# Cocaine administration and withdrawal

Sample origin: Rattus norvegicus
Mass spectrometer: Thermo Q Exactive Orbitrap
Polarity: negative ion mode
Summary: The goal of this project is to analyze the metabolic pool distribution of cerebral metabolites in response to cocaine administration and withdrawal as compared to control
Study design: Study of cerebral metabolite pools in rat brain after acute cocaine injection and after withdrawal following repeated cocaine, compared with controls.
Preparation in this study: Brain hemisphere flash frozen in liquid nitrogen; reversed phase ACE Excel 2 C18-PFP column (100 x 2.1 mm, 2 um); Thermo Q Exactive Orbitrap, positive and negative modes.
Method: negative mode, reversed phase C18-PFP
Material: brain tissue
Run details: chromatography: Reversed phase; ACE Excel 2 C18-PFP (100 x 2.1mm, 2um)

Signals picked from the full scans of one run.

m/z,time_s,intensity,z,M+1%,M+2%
380.0,288,1.0e5,1,28,-
382.0,288,6.8e4,1,26,22
422.2,289,1.0e5,1,28,10
314.3,292,8.5e4,1,13,-
277.2,292,5.7e4,1,20,-
999.8,292,5.6e4,-,-,-
156.2,292,5.2e4,-,-,-
313.3,292,1.9e5,-,-,-
361.3,293,6.5e4,1,22,-
455.3,293,5.0e4,1,25,-
397.2,293,5.5e4,1,21,-
190.2,294,5.9e6,1,10,1
189.4,294,1.3e6,-,-,-
381.2,294,4.5e4,1,23,-
241.2,294,6.7e5,1,16,4
188.4,294,1.4e5,-,-,-
215.2,294,7.4e4,1,13,-
171.2,296,6.4e4,1,11,4
422.3,297,1.0e5,1,24,11
267.2,297,4.2e4,-,-,-
514.3,299,9.5e4,1,33,13
422.3,299,4.1e4,-,-,-
243.2,300,2.6e5,1,14,-
241.2,300,3.6e5,1,16,-
407.3,301,7.9e5,1,27,5
837.6,301,1.4e5,1,41,-
491.0,301,8.1e4,1,30,8
223.2,302,1.1e5,1,18,-
279.2,302,6.6e4,1,17,-
267.2,302,4.2e4,1,23,-
227.1,302,4.8e4,-,-,-
243.2,303,1.5e6,1,16,1
221.1,304,1.7e6,1,14,-
269.2,304,2.9e5,1,19,-
316.1,304,4.8e4,-,-,-
255.2,304,1.3e5,1,20,-
277.1,304,5.8e5,1,16,-
197.2,304,1.3e5,1,17,-
327.2,304,5.2e4,1,26,-
112.0,305,1.6e5,-,-,-
249.1,306,2.3e5,1,17,7
241.2,307,2.2e5,1,16,-
293.2,307,4.5e4,1,20,-
659.3,307,1.1e5,1,34,-
681.3,307,5.6e4,1,36,-
271.2,308,5.5e5,1,17,3
317.1,308,2.4e5,1,23,-
635.3,308,7.1e5,1,27,8
657.3,308,2.2e5,1,32,-
295.3,308,1.4e5,1,25,-
267.2,309,8.1e4,1,19,-
223.2,309,1.8e6,1,14,2
391.3,309,1.5e5,1,28,-
247.1,310,8.7e6,1,17,2
211.2,310,2.2e5,1,14,-
495.7,310,4.3e4,-,-,-
470.9,310,4.1e4,-,-,-
199.2,310,9.8e5,1,13,1
297.3,311,4.8e5,-,-,-
661.3,311,4.3e5,1,27,9
683.3,311,1.6e5,1,33,-
330.3,311,6.1e4,-,-,-
285.3,311,5.6e4,-,-,-
445.2,311,6.1e4,-,-,-
397.2,312,7.8e4,-,-,-
398.3,312,6.3e4,-,-,-
286.2,313,7.3e4,-,-,-
265.2,313,6.8e4,-,-,-
261.3,313,4.6e4,1,21,-
357.0,313,4.2e4,-,-,-
225.2,314,5.4e6,1,14,2
298.3,314,1.1e5,-,-,-
354.9,314,8.5e4,1,34,-
501.2,314,8.4e4,1,34,-
273.2,314,8.4e4,-,-,-
498.2,314,4.0e4,-,-,-
249.2,314,1.1e7,1,16,2
498.9,314,2.1e5,1,42,-
462.3,314,1.1e5,-,-,-
237.2,314,6.8e4,1,24,-
438.7,314,5.8e4,1,25,-
213.2,315,1.2e7,1,13,1
299.3,315,1.8e6,1,18,2
426.9,315,1.4e5,-,-,-
591.3,315,1.3e5,1,30,-
281.3,315,2.8e5,1,26,-
821.4,315,5.1e4,-,-,-
893.5,315,4.4e4,-,-,-
820.2,316,5.8e4,-,-,-
233.2,316,5.4e4,-,-,-
293.2,316,5.2e4,-,-,-
275.2,316,3.3e6,1,20,-
398.9,316,1.3e5,1,38,9
263.3,316,5.0e4,1,25,-
311.2,317,5.2e5,1,21,7
395.0,317,5.1e4,1,29,-
287.3,317,4.0e4,-,-,-
251.2,317,2.9e6,1,19,-
239.2,317,1.2e6,1,16,-
291.3,317,8.3e4,1,20,-
617.3,317,8.8e5,1,35,-
518.3,317,6.1e4,1,38,-
254.4,318,2.5e6,1,17,2
593.3,318,1.0e6,1,30,-
894.2,318,1.6e5,-,-,-
227.2,318,1.0e7,1,15,2
494.3,318,1.9e5,1,25,9
909.1,318,6.2e4,-,-,-
455.9,318,6.2e4,-,-,-
478.7,318,5.4e4,-,-,-
346.4,318,4.5e4,-,-,-
301.2,319,3.3e7,1,20,2
569.3,319,1.3e6,1,24,7
603.8,319,6.9e5,1,21,-
660.5,319,8.5e4,-,-,-
939.4,319,4.9e4,1,61,-
323.1,319,3.9e4,-,-,-
277.2,319,2.0e7,1,18,2
578.6,319,9.1e5,1,36,-
554.7,319,6.3e5,1,58,13
577.5,319,1.3e5,-,-,-
295.3,319,9.0e4,-,-,-
674.9,319,4.5e4,-,-,-
531.0,320,9.4e5,1,34,-
325.2,320,6.6e5,1,25,-
530.2,320,5.0e5,-,-,-
265.3,320,2.6e5,1,27,-
324.3,320,1.4e5,-,-,-
716.5,320,7.1e4,-,-,-
645.7,320,6.8e4,1,57,-
651.2,320,4.3e4,-,-,-
213.2,320,4.2e4,-,-,-
636.4,320,4.0e4,-,-,-
253.2,320,9.2e7,1,15,2
506.9,320,1.4e7,-,-,-
505.9,320,1.0e6,-,-,-
509.0,320,8.8e5,1,19,-
365.8,320,2.2e5,-,-,-
859.3,320,1.9e5,1,12,-
857.5,320,1.3e5,-,-,-
445.5,320,1.1e5,-,-,-
285.4,320,8.9e4,-,-,-
759.7,320,7.6e4,-,-,-
817.5,320,7.1e4,-,-,-
943.0,320,6.6e4,-,-,-
289.3,320,5.1e4,-,-,-
864.8,320,4.7e4,1,56,-
619.3,321,2.4e6,1,25,8
494.9,321,5.5e5,-,-,-
585.3,321,1.4e5,1,11,-
299.0,321,1.3e5,-,-,-
337.2,321,7.4e4,-,-,-
537.7,321,4.0e4,-,-,-
241.3,321,4.4e6,1,16,-
494.2,321,1.8e5,-,-,-
595.3,321,2.1e6,1,31,8
520.3,321,1.3e5,1,40,-
556.8,321,9.9e4,-,-,-
908.8,321,7.6e4,-,-,-
271.2,321,6.4e4,-,-,-
346.3,321,5.6e4,-,-,-
315.3,322,8.0e4,-,-,-
327.2,322,4.4e6,1,23,-
532.8,322,9.6e4,-,-,-
858.6,322,8.2e4,-,-,-
821.4,322,5.2e4,-,-,-
519.7,322,4.6e4,-,-,-
303.3,322,3.1e7,1,22,3
606.9,322,1.5e6,1,43,-
606.1,322,7.2e5,-,-,-
481.3,322,6.8e5,1,29,11
631.1,322,3.4e5,1,16,-
520.9,322,1.1e5,-,-,-
939.8,322,7.3e4,-,-,-
785.2,322,7.2e4,-,-,-
391.4,322,7.1e4,-,-,-
411.1,322,4.0e4,-,-,-
279.3,323,5.4e7,1,18,2
558.9,323,3.9e6,1,35,-
582.8,323,2.7e6,1,34,-
339.3,323,3.9e5,1,22,10
582.0,323,3.2e5,-,-,-
536.5,323,1.1e5,-,-,-
834.5,323,8.5e4,-,-,-
854.3,323,5.1e4,-,-,-
636.0,323,5.0e4,-,-,-
376.9,323,4.9e4,-,-,-
662.4,323,4.9e4,-,-,-
457.2,323,4.6e4,-,-,-
561.8,323,4.4e4,-,-,-
546.6,323,1.6e5,-,-,-
638.4,323,8.3e4,1,50,-
611.4,323,7.2e4,-,-,-
846.3,323,7.1e4,-,-,-
446.4,323,6.5e4,-,-,-
717.5,323,5.7e4,-,-,-
625.0,323,4.3e4,-,-,-
621.4,324,2.2e5,1,34,6
894.1,324,2.1e5,-,-,-
291.3,324,1.8e5,1,19,-
547.9,324,1.5e5,1,21,-
267.3,324,7.8e6,1,19,2
608.7,324,3.2e5,-,-,-
908.0,324,1.6e5,1,31,-
571.4,324,6.9e4,-,-,-
396.9,324,5.4e4,-,-,-
297.3,324,4.1e4,-,-,-
329.3,324,2.1e7,1,24,-
658.8,324,5.5e5,1,25,-
221.2,324,1.4e5,1,21,-
333.3,324,8.5e4,-,-,-
834.0,324,5.6e4,-,-,-
675.1,324,4.8e4,1,36,-
351.3,325,2.4e5,-,-,-
286.5,325,1.5e5,-,-,-
483.4,325,1.1e5,-,-,-
317.3,325,9.7e4,-,-,-
585.2,325,8.2e4,-,-,-
544.3,325,7.5e4,-,-,-
634.9,325,6.1e4,-,-,-
634.4,325,6.0e4,-,-,-
285.4,325,4.5e4,-,-,-
522.2,325,1.2e6,1,25,-
895.1,325,1.4e5,-,-,-
611.0,325,9.3e4,-,-,-
305.3,326,1.3e7,1,22,3
597.3,326,5.3e5,1,25,-
701.3,326,8.5e4,-,-,-
600.7,326,5.4e4,-,-,-
601.3,326,4.8e4,-,-,-
381.3,326,4.6e4,-,-,-
873.7,326,4.1e4,-,-,-
760.5,326,4.1e4,-,-,-
255.3,326,8.6e7,1,18,2
510.9,326,1.2e7,-,-,-
513.0,326,9.7e5,-,-,-
301.0,326,2.1e5,1,18,-
855.5,326,1.1e5,-,-,-
533.6,326,7.1e4,-,-,-
544.5,326,6.2e4,-,-,-
919.0,326,6.1e4,-,-,-
822.2,326,5.8e4,-,-,-
756.5,326,5.0e4,-,-,-
901.1,326,4.2e4,-,-,-
293.4,326,3.4e5,1,15,-
367.5,326,1.0e5,-,-,-
473.3,327,2.3e6,1,32,8
536.9,327,1.5e6,1,28,-
534.6,327,1.1e5,-,-,-
977.7,327,4.2e4,-,-,-
267.3,327,2.5e5,-,-,-
832.7,327,1.6e5,-,-,-
359.5,327,4.6e4,-,-,-
685.0,327,4.2e4,-,-,-
281.3,328,9.8e7,1,20,2
562.9,328,2.9e7,1,29,7
561.8,328,3.2e6,-,-,-
327.0,328,4.6e5,1,18,-
498.3,328,2.7e5,1,10,-
877.4,328,1.7e5,1,42,-
559.5,328,1.2e5,-,-,-
588.6,328,9.8e4,-,-,-
379.2,328,6.7e4,-,-,-
717.6,328,6.4e4,-,-,-
791.5,328,5.5e4,-,-,-
668.8,328,5.2e4,-,-,-
626.9,328,5.2e4,-,-,-
926.2,328,5.0e4,-,-,-
920.0,328,4.9e4,-,-,-
314.1,328,4.8e4,-,-,-
727.1,328,4.5e4,-,-,-
868.5,328,4.3e4,-,-,-
889.3,328,4.2e4,-,-,-
614.0,328,2.4e5,1,23,-
586.6,328,1.4e5,-,-,-
393.5,328,1.3e5,-,-,-
820.1,328,6.8e4,-,-,-
817.8,328,5.3e4,1,31,-
871.4,328,5.2e4,-,-,-
640.4,328,4.5e5,1,30,11
613.0,328,2.7e5,-,-,-
685.7,328,8.2e4,-,-,-
277.2,328,6.0e4,-,-,-
443.5,328,4.5e4,-,-,-
673.8,328,4.4e4,1,66,-
415.2,328,4.3e4,-,-,-
550.9,329,4.6e5,-,-,-
834.6,329,1.7e5,1,77,-
550.2,329,1.3e5,-,-,-
536.6,329,1.0e5,-,-,-
860.0,329,4.9e4,-,-,-
667.3,329,4.0e4,-,-,-
269.3,329,5.3e6,1,18,2
331.3,329,4.3e6,1,26,4
248.2,329,2.1e5,1,21,-
896.2,329,5.2e4,-,-,-
847.0,329,4.9e4,-,-,-
903.8,329,4.0e4,-,-,-
831.6,330,1.6e5,-,-,-
302.5,330,7.9e4,-,-,-
205.1,330,9.9e5,1,15,2
450.3,330,2.7e5,1,20,6
908.0,330,9.6e4,1,41,-
833.6,331,2.9e5,-,-,-
319.3,331,1.2e5,1,33,-
307.3,331,1.1e6,1,22,3
645.6,331,2.0e5,-,-,-
844.2,331,4.6e4,-,-,-
845.4,331,4.5e4,-,-,-
357.3,332,1.2e5,1,27,-
295.3,333,1.0e6,1,20,3
500.3,333,2.0e5,1,29,-
860.2,333,6.7e4,1,51,-
846.2,334,1.2e5,-,-,-
714.5,334,7.9e4,1,37,-
476.3,334,4.8e5,1,28,7
394.4,334,4.6e4,-,-,-
364.3,334,7.1e4,1,33,-
905.3,334,5.8e4,1,37,-
664.1,334,4.2e4,1,32,-
318.6,335,2.4e7,1,19,3
317.7,335,7.7e6,-,-,-
316.8,335,1.1e6,-,-,-
637.5,335,6.9e5,1,35,7
636.6,335,5.4e5,-,-,-
353.4,335,5.0e4,-,-,-
602.3,336,3.5e5,-,-,-
601.5,336,1.8e5,-,-,-
508.5,336,7.9e4,-,-,-
283.3,336,4.2e7,1,18,2
616.2,336,1.3e5,1,37,14
601.3,336,1.2e5,-,-,-
615.3,336,7.5e4,-,-,-
381.1,336,7.1e4,-,-,-
628.9,336,5.0e4,-,-,-
614.5,336,4.9e4,-,-,-
395.4,336,4.2e4,-,-,-
874.8,336,4.2e4,-,-,-
607.0,336,4.1e4,-,-,-
566.9,336,3.1e6,1,40,-
566.1,336,7.4e5,-,-,-
635.6,336,1.4e5,-,-,-
328.9,336,1.0e5,1,14,-
569.4,336,7.1e4,-,-,-
845.6,336,6.3e4,-,-,-
367.2,336,4.8e4,-,-,-
904.0,337,4.4e4,-,-,-
347.4,337,3.9e4,-,-,-
688.5,337,8.0e4,1,68,20
883.4,338,5.0e4,1,80,-
895.2,338,4.6e4,-,-,-
591.8,338,4.3e4,1,44,-
855.5,339,7.3e4,1,82,-
309.4,339,9.1e5,1,21,4
363.2,339,9.0e4,1,32,6
275.3,339,5.5e4,1,32,-
883.7,339,4.6e4,-,-,-
478.3,339,3.0e5,1,20,-
295.3,339,4.2e4,-,-,-
568.0,340,1.1e5,1,27,7
452.3,340,1.0e5,1,24,7
554.1,340,9.5e4,1,30,7
929.7,341,4.8e4,-,-,-
860.4,341,9.2e4,-,-,-
881.5,342,5.2e4,1,45,-
478.4,343,1.4e6,1,23,4
297.3,343,2.5e5,1,22,24
957.0,343,1.2e5,1,38,15
618.0,344,1.1e5,1,32,-
561.8,344,8.6e4,1,24,-
583.9,344,4.0e4,1,39,23
604.1,344,1.0e5,1,25,-
695.5,344,6.0e4,1,70,17
627.3,345,4.9e4,-,-,-
861.5,345,4.9e4,-,-,-
861.0,346,9.2e4,-,-,-
580.1,346,8.3e4,1,45,13
594.0,346,7.1e4,1,47,13
389.2,346,5.9e5,1,26,6
283.3,346,4.4e5,1,23,-
301.3,346,2.1e5,1,30,-
375.1,346,9.9e4,1,12,9
315.2,346,8.0e4,-,-,-
418.8,346,7.8e4,1,24,-
407.0,346,7.7e4,1,33,-
459.4,346,6.1e4,1,31,16
859.6,347,1.3e5,-,-,-
282.5,347,4.8e4,-,-,-
644.8,347,3.9e4,-,-,-
846.2,347,2.0e5,1,53,21
759.6,348,7.2e4,1,60,-
627.4,348,5.1e4,1,53,28
656.8,348,4.7e4,1,53,-
929.9,348,5.0e4,-,-,-
857.5,348,4.5e4,-,-,-
277.2,349,6.6e5,1,21,-
351.0,349,2.5e5,1,19,6
259.3,349,1.8e5,1,21,-
394.8,349,1.3e5,-,-,-
291.3,349,5.1e4,1,28,-
